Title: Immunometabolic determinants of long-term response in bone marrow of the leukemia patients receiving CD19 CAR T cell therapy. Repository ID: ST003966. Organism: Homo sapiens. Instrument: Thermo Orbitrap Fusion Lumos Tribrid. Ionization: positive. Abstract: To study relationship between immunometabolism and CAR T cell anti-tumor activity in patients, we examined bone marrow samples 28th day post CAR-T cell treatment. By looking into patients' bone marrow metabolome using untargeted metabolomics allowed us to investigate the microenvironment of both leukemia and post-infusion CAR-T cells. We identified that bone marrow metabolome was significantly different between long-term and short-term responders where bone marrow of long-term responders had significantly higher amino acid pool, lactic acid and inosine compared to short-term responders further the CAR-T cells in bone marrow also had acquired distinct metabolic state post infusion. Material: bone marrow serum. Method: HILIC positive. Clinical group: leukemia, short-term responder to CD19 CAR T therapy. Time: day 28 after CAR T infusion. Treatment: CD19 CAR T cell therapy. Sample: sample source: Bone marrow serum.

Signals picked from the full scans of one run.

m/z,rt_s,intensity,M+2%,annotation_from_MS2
207.1591,61,1.1e7,-,
543.3977,61,9.5e6,-,
463.3426,61,9.2e6,-,
249.1697,61,9.1e6,-,
575.4668,61,9.1e6,-,
559.4720,61,7.7e6,-,
594.4319,61,6.5e6,-,
231.1592,61,6.2e6,-,
544.4043,61,5.9e6,-,
91.0542,61,5.6e6,-,
81.0699,61,3.8e6,-,
557.4561,61,3.0e6,-,
105.0698,61,2.8e6,-,
228.1959,61,2.7e6,-,
505.4250,61,2.7e6,-,
523.4352,61,2.5e6,-,
610.5041,61,2.5e6,-,
592.4934,61,2.4e6,-,
161.1325,61,2.4e6,-,
80.0494,61,2.2e6,-,
281.2475,62,6.3e7,-,
299.2583,62,5.4e7,-,C18H35O3+
279.2319,62,4.6e7,-,C18H31O2+
442.3374,62,2.7e7,-,
263.2370,62,2.5e7,-,C18H31O+
577.4823,62,1.6e7,-,C36H65O5+
297.2427,62,1.2e7,-,
245.2265,62,9.9e6,-,
595.4930,62,9.3e6,-,
579.4975,62,7.4e6,-,
435.3468,62,7.2e6,-,
612.5196,62,6.9e6,-,
277.2163,62,6.9e6,-,
391.3571,62,6.0e6,-,
405.3728,62,5.7e6,-,
251.2007,62,5.7e6,-,
95.0855,62,5.6e6,-,
486.3629,62,5.4e6,-,
207.1743,62,5.1e6,-,
118.0651,62,4.8e6,-,
